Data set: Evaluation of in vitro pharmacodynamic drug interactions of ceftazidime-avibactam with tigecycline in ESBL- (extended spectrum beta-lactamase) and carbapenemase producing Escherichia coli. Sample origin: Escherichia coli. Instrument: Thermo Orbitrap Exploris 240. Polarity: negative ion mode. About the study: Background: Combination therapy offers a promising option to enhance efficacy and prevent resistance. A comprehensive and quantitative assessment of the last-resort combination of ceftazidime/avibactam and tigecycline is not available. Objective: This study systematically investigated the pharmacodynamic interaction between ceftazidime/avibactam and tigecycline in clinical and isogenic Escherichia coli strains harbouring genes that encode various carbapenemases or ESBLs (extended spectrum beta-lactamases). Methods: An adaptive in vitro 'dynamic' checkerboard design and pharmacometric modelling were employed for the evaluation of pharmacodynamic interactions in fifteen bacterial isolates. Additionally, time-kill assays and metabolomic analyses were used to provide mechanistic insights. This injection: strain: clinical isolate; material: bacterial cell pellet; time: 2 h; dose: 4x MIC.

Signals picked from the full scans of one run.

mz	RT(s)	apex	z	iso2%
250.988	690	8.5e5	-	-
187.984	690	8.3e5	-	-
136.892	690	7.2e5	-	-
165.020	690	4.1e5	1	-
245.971	690	1.9e5	1	-
183.971	690	1.8e5	-	-
304.979	690	1.2e5	-	-
251.988	690	1.1e5	1	-
152.060	690	1.1e5	-	-
169.974	690	9.4e4	-	-
188.985	690	8.8e4	-	-
133.992	690	8.6e4	-	-
232.978	690	8.2e4	-	-
161.914	690	8.1e4	-	-
814.172	690	7.4e4	1	-
150.060	691	6.0e5	-	-
106.041	691	5.1e5	-	-
325.115	691	4.6e5	-	-
106.070	691	3.6e5	-	-
173.045	691	3.2e5	-	-
133.014	691	2.7e5	-	-
320.098	691	2.1e5	1	-
347.097	691	1.6e5	-	-
205.995	691	1.5e5	-	-
341.089	691	1.1e5	-	-
128.036	691	1.1e5	-	-
363.071	691	1.1e5	-	-
218.942	691	1.0e5	-	-
231.024	691	8.8e4	-	-
100.934	691	8.1e4	-	-
385.053	691	7.9e4	-	-
102.056	691	7.8e4	-	-
194.906	691	2.2e6	-	-
121.030	691	1.4e5	-	-
233.066	691	1.1e5	-	-
136.044	691	1.0e5	-	-
255.048	691	9.0e4	-	-
369.079	691	7.5e4	-	-
236.040	692	4.3e5	-	-
103.004	692	8.1e4	-	-
271.022	692	7.5e4	-	-
245.115	693	1.7e5	1	-
475.235	693	1.1e5	1	-
237.953	693	9.7e4	-	-
60.019	693	8.1e4	-	-
356.172	693	6.9e4	1	-
136.044	693	1.0e6	-	-
310.096	694	9.1e4	-	-
194.906	695	2.3e6	-	-
61.018	695	1.9e6	-	-
160.083	695	4.7e5	-	-
106.041	695	2.8e5	-	-
65.015	695	2.5e5	-	-
135.041	696	1.1e5	-	-
195.906	697	3.2e5	-	-
295.077	697	2.1e5	-	-
91.051	697	1.3e5	-	-
192.912	697	1.2e5	-	-
240.029	697	8.5e4	-	-
221.021	698	3.8e5	-	-
116.929	698	7.8e5	-	-
132.030	698	3.0e5	-	-
61.018	700	1.9e6	-	-
106.041	701	1.9e5	-	-
251.985	702	8.9e4	-	-
243.063	703	1.0e5	-	-
231.099	704	1.7e6	1	1
116.929	704	8.2e5	-	-
323.029	704	7.6e5	1	-
239.068	705	8.3e4	-	-
61.018	705	2.0e6	-	-
279.060	705	1.1e5	-	-
117.929	706	9.1e4	-	-
116.929	706	7.5e5	-	-
127.001	706	2.6e5	-	-
210.932	706	1.0e5	-	-
146.966	707	1.3e6	-	-
156.991	708	4.7e5	-	-
188.057	708	2.1e5	1	-
117.020	712	7.1e5	-	-
60.017	712	2.5e6	-	-
61.018	712	1.9e6	-	-
83.025	712	5.0e5	-	-
68.014	712	1.1e5	-	-
196.995	712	1.0e5	-	-
73.030	713	6.0e5	-	-
174.041	713	2.8e5	1	-
145.051	714	1.3e5	-	-
116.929	715	6.6e5	-	-
106.041	715	3.2e5	-	-
91.030	715	9.9e4	-	-
73.030	715	2.2e6	-	-
146.966	715	1.7e6	-	-
61.018	716	2.1e6	-	-
117.002	716	1.2e5	-	-
294.984	719	1.1e5	-	-
99.009	720	1.2e6	1	-
216.945	720	9.5e5	1	-
201.997	720	8.8e5	1	-
257.028	720	8.6e5	1	-
136.892	720	2.6e5	-	-
279.010	720	1.7e5	-	-
217.945	720	1.1e5	-	-
273.002	720	2.2e5	-	-
316.966	720	1.7e5	-	-
300.992	720	1.5e5	-	-
199.023	720	1.3e5	-	-
171.007	720	1.3e5	-	-
397.037	720	1.1e5	-	-
174.978	720	7.0e4	-	-
61.018	721	2.2e6	-	-
61.018	722	1.9e6	-	-
236.979	722	8.4e4	-	-
99.009	723	6.0e5	-	-
221.005	723	1.0e5	-	-
89.025	723	3.6e5	-	-
229.012	723	8.1e4	-	-
65.015	725	2.0e5	-	-
61.018	726	1.9e6	-	-
606.075	726	1.9e5	1	7
60.017	727	2.5e6	-	-
146.966	728	1.6e6	-	-
89.025	728	4.0e5	-	-
83.025	729	4.3e5	-	-
201.026	730	5.7e5	-	-
106.041	730	3.0e5	-	-
131.035	730	2.8e5	1	-
146.966	730	1.6e6	-	-
117.020	730	1.4e6	-	-
156.991	731	4.4e5	-	-
243.099	731	1.8e5	1	-
306.050	731	1.1e5	1	-
83.025	732	4.5e5	-	-
172.958	733	2.9e5	-	-
61.018	733	1.9e6	-	-
146.966	735	1.6e6	-	-
247.094	736	1.1e5	1	-
119.947	736	9.6e4	-	-
61.018	737	2.0e6	-	-
155.002	737	5.8e5	-	-
196.995	738	1.3e5	-	-
116.973	738	8.5e4	-	-
61.018	740	1.9e6	-	-
136.863	740	7.3e4	-	-
61.018	741	2.0e6	-	-
134.866	741	8.9e4	-	-
156.991	742	4.6e5	-	-
250.982	742	1.5e5	-	-
154.948	742	7.8e4	-	-
382.551	743	2.0e6	2	-
132.868	743	2.3e5	-	-
393.542	743	1.3e5	2	-
766.108	743	8.2e4	1	-
324.530	743	7.9e4	-	-
273.121	743	1.8e5	1	-
278.001	743	1.3e5	-	-
165.020	744	2.0e5	-	-
156.991	744	4.2e5	-	-
232.925	744	8.6e4	-	-
194.906	746	2.0e6	-	-
133.014	746	1.4e5	-	-
286.912	746	9.5e4	-	-
208.935	746	2.5e5	-	-
96.970	747	1.5e6	-	-
233.078	747	1.4e6	1	1
78.959	747	2.1e5	-	-
313.931	747	1.5e5	-	-
235.954	747	1.4e5	-	-
61.018	748	2.0e6	-	-
147.030	748	1.3e5	-	-
272.883	749	1.2e6	-	-
195.906	749	8.9e5	-	-
236.953	749	6.8e5	-	-
133.014	749	4.2e5	-	-
192.912	749	3.0e5	-	-
182.997	750	1.6e5	-	-
136.044	750	1.5e5	-	-
336.888	750	1.2e5	-	-
133.992	750	9.7e4	-	-
231.099	750	2.4e5	1	-
213.088	750	1.1e5	-	-
198.893	750	1.1e5	-	-
234.914	750	9.5e4	-	-
198.983	750	8.5e4	-	-
207.992	750	8.0e4	-	-
330.880	750	7.2e4	-	-
194.947	751	8.3e5	-	-
176.936	751	6.0e5	-	-
174.947	751	5.2e5	-	-
197.895	751	4.4e5	1	-
274.872	751	4.3e5	-	-
178.885	751	3.8e5	-	-
194.901	751	1.9e5	-	-
178.973	751	1.8e5	-	-
254.913	751	1.8e5	-	-
292.924	751	9.3e4	-	-
198.918	751	9.2e4	-	-
78.959	751	7.7e5	-	-
314.906	751	2.2e5	-	-
352.850	751	1.1e5	1	-
412.883	751	1.0e5	-	-
232.903	751	9.9e4	-	-
252.924	751	9.5e4	-	-
352.862	751	8.7e4	-	-
155.002	752	5.7e5	-	-
152.987	753	3.9e5	-	-
216.929	753	2.3e5	-	-
434.865	753	7.4e4	-	-
191.020	753	9.2e5	1	-
205.036	753	1.5e5	1	-
350.861	753	1.3e5	1	-
196.910	753	9.3e4	-	-
196.905	753	8.1e4	-	-
273.883	754	2.3e5	-	-
61.018	755	2.0e6	-	-
274.880	755	7.4e4	-	-
116.929	755	5.3e5	-	-
133.014	755	4.6e5	1	-
196.903	755	1.0e5	-	-
135.895	756	1.1e5	-	-
83.025	756	5.0e5	-	-
106.041	756	2.9e5	-	-
134.895	758	9.5e5	-	-
60.017	759	2.4e6	-	-
61.018	761	1.9e6	-	-
89.025	761	3.7e5	-	-
83.025	761	6.0e5	-	-
106.041	761	4.6e5	-	-
65.015	761	2.9e5	-	-
109.041	761	9.9e4	-	-
565.048	763	1.3e6	1	5
426.023	763	1.2e6	1	2
146.966	763	2.0e5	-	-
587.030	763	1.3e5	1	-
448.005	763	7.6e4	-	-
116.929	763	4.6e5	-	-
217.083	765	3.8e5	1	-
61.018	765	1.9e6	-	-
83.025	765	4.6e5	-	-
618.086	765	1.5e5	1	-
60.017	766	2.4e6	1	-
322.045	767	1.7e5	1	-
61.018	768	1.9e6	-	-
141.017	770	2.3e6	-	-
61.018	770	2.0e6	-	-
219.062	771	1.3e5	-	-
156.991	772	4.0e5	-	-
249.027	772	1.9e5	-	-
124.020	772	9.1e4	-	-
247.031	773	2.3e6	-	-
61.018	773	1.9e6	-	-
269.013	773	1.7e5	-	-
246.028	773	1.1e5	-	-
194.906	774	1.3e6	-	-
155.002	774	6.2e5	-	-
179.038	774	1.9e5	-	-
284.987	774	8.1e4	-	-
338.545	775	3.1e5	2	-
678.095	775	1.1e5	1	-
83.025	776	4.9e5	-	-
106.041	776	2.7e5	-	-
194.906	777	1.3e6	-	-
314.931	777	1.0e5	-	-
115.004	778	1.5e6	1	-
71.014	778	4.9e5	1	-
172.958	778	2.9e5	-	-
119.017	778	2.8e5	1	-
141.017	780	2.2e6	-	-
73.030	780	4.5e5	-	-
289.033	781	9.8e4	-	-
141.017	782	2.2e6	-	-
61.018	783	1.8e6	-	-
61.018	785	1.9e6	-	-
374.063	785	2.6e5	2	-
278.001	785	2.2e5	-	-
346.027	785	7.9e4	-	-
194.906	786	1.4e6	-	-
89.025	786	3.7e5	-	-
189.052	786	3.1e5	1	-
65.015	786	2.4e5	-	-
232.925	786	1.4e5	-	-
362.051	786	7.2e4	1	-
639.109	786	1.1e6	1	5
60.017	787	2.4e6	-	-
61.018	788	1.9e6	-	-
83.025	788	5.5e5	-	-
146.966	788	8.2e5	-	-
156.991	788	3.9e5	-	-
106.041	788	3.2e5	-	-
61.018	790	1.9e6	-	-
242.151	790	9.7e4	-	-
172.958	790	3.5e5	-	-
60.017	791	2.4e6	-	-
156.991	792	4.0e5	-	-
61.018	793	1.8e6	-	-
83.025	793	4.7e5	-	-
65.015	793	2.1e5	-	-
402.996	793	2.2e5	1	-
146.966	794	9.1e5	-	-
61.018	795	1.9e6	-	-
141.017	795	2.2e6	-	-
106.041	795	3.2e5	-	-
60.020	796	7.5e4	-	-
61.989	797	1.4e5	-	-
141.017	798	2.1e6	-	-
83.025	799	4.5e5	-	-
61.018	800	1.9e6	-	-
146.966	800	9.0e5	-	-
73.030	801	4.5e5	-	-
60.017	802	2.4e6	-	-
141.017	803	2.0e6	-	-
61.018	803	1.9e6	-	-
179.038	803	1.7e5	-	-
553.224	803	9.5e4	1	-
531.242	804	6.9e5	1	4
61.018	805	2.0e6	-	-
355.979	805	9.1e4	-	-
60.017	806	2.4e6	1	-
61.018	806	1.8e6	-	-
83.025	806	4.5e5	-	-
141.017	807	2.0e6	-	-
96.960	807	9.8e5	-	-
116.929	807	6.0e5	-	-
65.015	807	2.3e5	-	-
259.023	807	1.2e5	-	-
60.020	808	7.6e4	-	-
61.018	808	1.9e6	-	-
273.883	808	1.4e5	-	-
196.903	808	7.7e4	-	-
96.960	809	1.3e6	-	-
134.895	809	9.1e5	-	-
195.906	809	5.1e5	1	3
191.020	809	2.6e5	1	-
192.912	809	1.5e5	-	-
216.910	809	9.1e4	-	-
205.036	809	7.5e4	-	-
170.833	810	9.7e4	-	-
141.017	811	2.0e6	-	-
61.018	811	2.0e6	-	-
235.954	811	2.6e5	-	-
83.025	812	5.9e5	-	-
106.041	812	3.8e5	-	-
313.931	812	2.8e5	-	-
60.017	813	2.3e6	-	-
350.861	813	8.3e4	-	-
146.966	815	3.9e5	-	-
83.025	815	4.8e5	-	-
61.018	816	1.9e6	-	-
73.030	816	4.3e5	-	-
60.017	818	2.2e6	1	-
179.038	818	1.8e5	-	-
258.039	818	9.3e4	-	-
141.017	821	2.0e6	-	-
61.018	821	1.9e6	-	-
146.966	822	7.0e5	-	-
184.986	822	2.3e5	-	-
179.038	822	1.7e5	-	-
517.227	824	1.7e5	1	-
355.979	824	7.8e4	-	-
61.018	826	1.9e6	-	-
146.966	826	7.1e5	-	-
156.991	826	3.9e5	-	-
65.015	827	1.7e5	-	-
60.017	827	2.4e6	-	-
141.017	827	2.0e6	-	-
83.025	828	4.3e5	-	-
61.018	828	1.9e6	-	-
196.995	828	1.6e5	-	-
146.966	829	7.4e5	-	-
194.906	830	1.6e6	-	-
73.030	830	4.5e5	-	-
60.017	831	2.5e6	-	-
146.966	831	6.8e5	-	-
250.982	831	2.4e5	-	-
172.958	832	4.0e5	-	-
340.113	832	1.5e5	1	-
154.948	832	9.4e4	-	-
252.979	832	8.8e4	-	-
318.131	833	1.7e6	1	-
429.088	833	1.1e5	-	-
210.932	833	2.1e5	-	-
286.912	833	2.0e5	-	-
288.909	833	9.0e4	-	-
208.935	834	5.2e5	-	-
156.991	834	3.7e5	-	-
274.141	835	2.0e5	1	-
165.020	836	3.5e5	-	-
356.172	836	7.6e4	-	-
61.018	838	2.2e6	-	-
390.166	838	4.4e5	-	-
306.077	838	2.0e5	-	-
236.988	838	1.6e5	-	-
411.150	838	1.1e6	1	3
191.020	838	7.1e5	1	-
445.088	838	5.1e5	1	35
779.342	838	4.0e5	1	10
489.093	838	2.5e5	1	-
97.293	838	1.1e5	-	-
487.135	838	1.0e5	1	-
426.023	838	7.1e4	-	-
